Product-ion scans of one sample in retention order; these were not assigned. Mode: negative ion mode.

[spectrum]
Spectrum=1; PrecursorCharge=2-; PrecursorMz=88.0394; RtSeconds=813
m/z | int [%]
51.1555 | 1
56.8754 | 1
68.6334 | 2
68.7661 | 2
71.6574 | 2
71.6994 | 2
71.7142 | 2
71.7224 | 3
71.7265 | 2
74.6448 | 2
74.8737 | 2
74.8780 | 2
74.8891 | 2
77.9489 | 2
78.2416 | 2
78.2464 | 1
88.0394 | 100
107.8887 | 2
109.7253 | 2

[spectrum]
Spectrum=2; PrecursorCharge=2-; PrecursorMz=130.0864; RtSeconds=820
m/z | int [%]
50.2066 | 1
56.5106 | 1
59.1628 | 1
60.3103 | 1
66.1633 | 1
71.9366 | 1
74.0265 | 1
75.0126 | 1
75.0995 | 1
77.9069 | 1
77.9390 | 1
77.9436 | 1
78.3992 | 2
78.4515 | 2
85.8663 | 1
85.9214 | 2
90.0630 | 2
130.0866 | 100
133.2442 | 1
133.2541 | 2
148.9134 | 1

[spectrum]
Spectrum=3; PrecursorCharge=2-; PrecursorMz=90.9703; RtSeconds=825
m/z | int [%]
59.0125 | 3
59.9662 | 11
74.9898 | 100
75.9615 | 4
90.9704 | 16
93.0004 | 71

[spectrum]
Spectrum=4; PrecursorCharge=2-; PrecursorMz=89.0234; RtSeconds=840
m/z | int [%]
50.4193 | 1
58.5212 | 1
61.9816 | 1
68.7104 | 1
70.6988 | 1
71.7709 | 1
80.0581 | 1
85.8477 | 1
86.3674 | 1
87.0075 | 1
89.0234 | 100
107.8858 | 1
109.8849 | 1

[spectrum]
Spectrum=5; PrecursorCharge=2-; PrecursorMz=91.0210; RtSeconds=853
m/z | int [%]
59.0124 | 3
59.9663 | 12
74.9898 | 100
75.9615 | 4
91.0212 | 19
93.0004 | 70

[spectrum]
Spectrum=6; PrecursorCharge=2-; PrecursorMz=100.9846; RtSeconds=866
m/z | int [%]
54.1286 | 6
56.9947 | 100
58.9363 | 4
60.9921 | 43
64.4170 | 4
65.7099 | 5
68.5246 | 4
71.3524 | 4
71.3661 | 4
71.3707 | 4
71.5436 | 4
74.5042 | 5
77.8533 | 7
77.9429 | 4
81.4589 | 5
81.4910 | 5
85.2616 | 5
85.3223 | 4
89.3665 | 4
98.6917 | 4
107.8823 | 4

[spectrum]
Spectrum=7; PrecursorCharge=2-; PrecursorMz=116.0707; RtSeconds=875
m/z | int [%]
54.1287 | 2
67.4469 | 2
68.8121 | 3
71.6348 | 2
71.6492 | 4
74.7798 | 3
74.7850 | 3
74.9317 | 3
74.9544 | 3
77.9441 | 3
78.1375 | 3
78.1428 | 4
81.7501 | 3
85.5994 | 3
94.1138 | 3
94.1206 | 3
96.2270 | 4
98.9117 | 3
101.0282 | 3
104.0528 | 3
107.8804 | 4
116.0708 | 100
121.7861 | 3
133.1781 | 3

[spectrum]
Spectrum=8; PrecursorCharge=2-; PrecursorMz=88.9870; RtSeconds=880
m/z | int [%]
58.9403 | 5
59.0126 | 6
60.1015 | 4
60.9920 | 100
65.9027 | 5
68.6068 | 5
68.6663 | 5
68.7152 | 5
71.0124 | 7
71.5580 | 6
71.7137 | 5
74.6991 | 6
74.8611 | 7
74.9989 | 5
77.9506 | 6
78.0499 | 5
78.1239 | 5
86.3683 | 6
87.0072 | 7
88.9872 | 70
94.0582 | 6
96.2337 | 6
101.0328 | 6

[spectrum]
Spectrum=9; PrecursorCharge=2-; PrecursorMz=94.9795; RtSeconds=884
m/z | int [%]
76.9690 | 100
94.9797 | 40

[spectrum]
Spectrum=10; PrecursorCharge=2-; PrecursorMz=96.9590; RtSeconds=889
m/z | int [%]
78.9580 | 14
78.9656 | 3
79.9563 | 9
96.9592 | 100

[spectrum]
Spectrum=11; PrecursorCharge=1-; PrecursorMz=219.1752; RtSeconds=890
m/z | int [%]
58.9349 | 1
71.9523 | 1
75.0754 | 1
77.9432 | 1
81.8683 | 1
107.8766 | 1
110.0176 | 1
110.1326 | 1
133.0647 | 1
133.0892 | 1
133.0997 | 1
203.1451 | 1
219.1755 | 100

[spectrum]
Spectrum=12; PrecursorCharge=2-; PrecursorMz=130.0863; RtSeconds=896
m/z | int [%]
54.1279 | 2
57.5712 | 1
58.9364 | 2
59.6469 | 1
71.5346 | 2
74.3699 | 1
74.4356 | 1
74.6737 | 1
74.7187 | 2
77.9098 | 2
77.9171 | 2
77.9441 | 2
78.0168 | 1
78.0508 | 1
78.0762 | 2
81.5520 | 1
81.6534 | 2
85.6255 | 2
89.6351 | 2
96.2289 | 2
107.8812 | 2
109.3009 | 1
121.7853 | 2
130.0866 | 100
133.1527 | 2

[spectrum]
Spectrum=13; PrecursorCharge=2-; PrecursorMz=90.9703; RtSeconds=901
m/z | int [%]
59.0125 | 3
59.9662 | 12
74.9898 | 100
75.9614 | 5
90.9704 | 15
93.0004 | 71

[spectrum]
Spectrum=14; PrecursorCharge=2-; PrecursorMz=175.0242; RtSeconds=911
m/z | int [%]
69.0335 | 15
71.0129 | 2
87.0442 | 15
113.0235 | 7
131.0341 | 5
157.0137 | 100
175.0243 | 20

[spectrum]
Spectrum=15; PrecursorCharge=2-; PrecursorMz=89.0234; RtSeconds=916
m/z | int [%]
59.0125 | 1
60.0322 | 1
60.9919 | 1
62.6014 | 1
65.9758 | 1
68.7195 | 1
68.8761 | 1
70.7019 | 1
71.0125 | 2
71.7124 | 1
74.8213 | 1
87.0074 | 2
89.0234 | 100
107.8828 | 1
107.8906 | 1

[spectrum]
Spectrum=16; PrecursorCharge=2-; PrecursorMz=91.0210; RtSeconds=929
m/z | int [%]
59.0125 | 3
59.9662 | 11
74.9897 | 100
75.9611 | 5
91.0211 | 18
93.0004 | 74

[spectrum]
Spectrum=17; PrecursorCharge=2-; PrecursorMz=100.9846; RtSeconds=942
m/z | int [%]
54.1289 | 4
54.3687 | 3
56.9947 | 100
58.9374 | 5
60.6821 | 4
60.9921 | 47
65.1413 | 3
65.6048 | 4
65.6346 | 3
68.3993 | 4
68.4614 | 4
71.4089 | 5
71.4552 | 4
71.5009 | 4
74.5420 | 4
74.5465 | 6
74.5997 | 4
74.6561 | 4
74.6736 | 4
77.8262 | 4
77.8363 | 4
77.9435 | 6
77.9478 | 4
81.4755 | 5
81.5876 | 5
81.5924 | 4
85.4063 | 5
107.8844 | 4

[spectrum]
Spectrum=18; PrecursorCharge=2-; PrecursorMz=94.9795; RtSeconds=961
m/z | int [%]
76.9690 | 100
94.9797 | 43

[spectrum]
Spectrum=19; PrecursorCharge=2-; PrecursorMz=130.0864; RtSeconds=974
m/z | int [%]
54.1234 | 2
69.0571 | 1
69.1204 | 2
74.8924 | 1
75.2225 | 2
75.4574 | 2
77.9234 | 2
85.6332 | 1
86.3596 | 2
90.0976 | 2
94.6854 | 2
115.5280 | 1
130.0864 | 100
133.2592 | 2
133.2690 | 2

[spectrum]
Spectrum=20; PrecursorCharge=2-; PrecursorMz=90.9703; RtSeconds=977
m/z | int [%]
59.9662 | 12
74.9897 | 100
75.9612 | 5
90.9704 | 18
93.0004 | 67

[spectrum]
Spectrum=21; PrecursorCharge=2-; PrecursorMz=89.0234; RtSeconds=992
m/z | int [%]
50.5479 | 1
52.1424 | 1
54.1262 | 1
55.1527 | 1
58.9339 | 1
59.0126 | 1
65.7083 | 1
70.6950 | 1
71.0124 | 2
71.4436 | 1
71.4477 | 1
74.5418 | 1
74.5571 | 1
74.5835 | 1
74.5878 | 1
74.6265 | 1
74.6309 | 1
77.9351 | 1
77.9396 | 1
78.0629 | 1
81.5183 | 1
81.5674 | 1
86.3630 | 1
87.0076 | 1
89.0234 | 100
96.2228 | 1
103.7027 | 1
109.3314 | 1

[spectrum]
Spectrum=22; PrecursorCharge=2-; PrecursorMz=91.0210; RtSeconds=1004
m/z | int [%]
59.0125 | 2
59.9662 | 11
74.9898 | 100
75.9613 | 5
91.0212 | 19
93.0004 | 70

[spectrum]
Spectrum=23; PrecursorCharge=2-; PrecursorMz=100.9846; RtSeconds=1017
m/z | int [%]
56.9947 | 100
60.9920 | 42
68.7469 | 4
71.5737 | 4
71.7338 | 4
77.9421 | 4
78.2179 | 4
86.3633 | 4
107.8745 | 4
116.1484 | 3

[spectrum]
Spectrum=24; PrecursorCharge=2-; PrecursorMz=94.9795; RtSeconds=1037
m/z | int [%]
76.9690 | 100
94.9797 | 41

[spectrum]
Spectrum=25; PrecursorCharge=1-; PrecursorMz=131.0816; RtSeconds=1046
m/z | int [%]
52.9073 | 2
58.9434 | 2
77.9533 | 2
78.0722 | 2
78.0877 | 2
85.0643 | 6
131.0816 | 100

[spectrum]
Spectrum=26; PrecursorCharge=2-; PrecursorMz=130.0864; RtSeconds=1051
m/z | int [%]
71.7344 | 2
74.6884 | 2
74.9698 | 2
75.3565 | 2
78.4216 | 2
81.7893 | 2
81.8411 | 2
82.0627 | 2
86.3610 | 2
94.4498 | 1
99.1266 | 2
121.7877 | 2
130.0865 | 100

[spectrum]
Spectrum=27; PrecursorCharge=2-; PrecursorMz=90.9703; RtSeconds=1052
m/z | int [%]
59.9662 | 11
74.9898 | 100
75.9612 | 5
90.9704 | 19
93.0004 | 73

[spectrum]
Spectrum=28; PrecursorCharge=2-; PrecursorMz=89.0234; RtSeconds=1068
m/z | int [%]
54.1302 | 1
58.9408 | 1
62.9990 | 1
63.4071 | 1
71.0126 | 2
71.7462 | 1
74.9466 | 1
77.9223 | 1
77.9494 | 1
86.3668 | 1
87.0077 | 1
89.0235 | 100
96.2315 | 1
107.8884 | 1

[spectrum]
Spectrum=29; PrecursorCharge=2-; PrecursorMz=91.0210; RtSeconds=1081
m/z | int [%]
59.0126 | 2
59.9662 | 10
74.9898 | 100
75.9610 | 6
91.0212 | 19
93.0004 | 73

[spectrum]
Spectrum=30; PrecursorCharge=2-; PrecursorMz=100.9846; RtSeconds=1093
m/z | int [%]
56.9947 | 100
58.9391 | 4
60.9921 | 54
65.9806 | 4
68.8256 | 5
68.8742 | 4
71.7849 | 5
71.9365 | 4
72.3409 | 4
74.9350 | 4
77.8698 | 4
77.9462 | 4
86.3620 | 4
86.3683 | 7
89.7983 | 4
89.8957 | 4
93.5189 | 4
107.8829 | 6

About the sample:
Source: Homo sapiens
Mass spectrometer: Thermo Q Exactive HF hybrid Orbitrap
Clinical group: not peanut allergic (tolerant)
Material: feces
Sample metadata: chromatography: HILIC; SeQuant ZIC-pHILIC (150 x 2.1 mm,5um); allergic infant: Tolerant 8 yrs
Dataset: Stool global metabolite levels in peanut allergy (Part 2)
Repository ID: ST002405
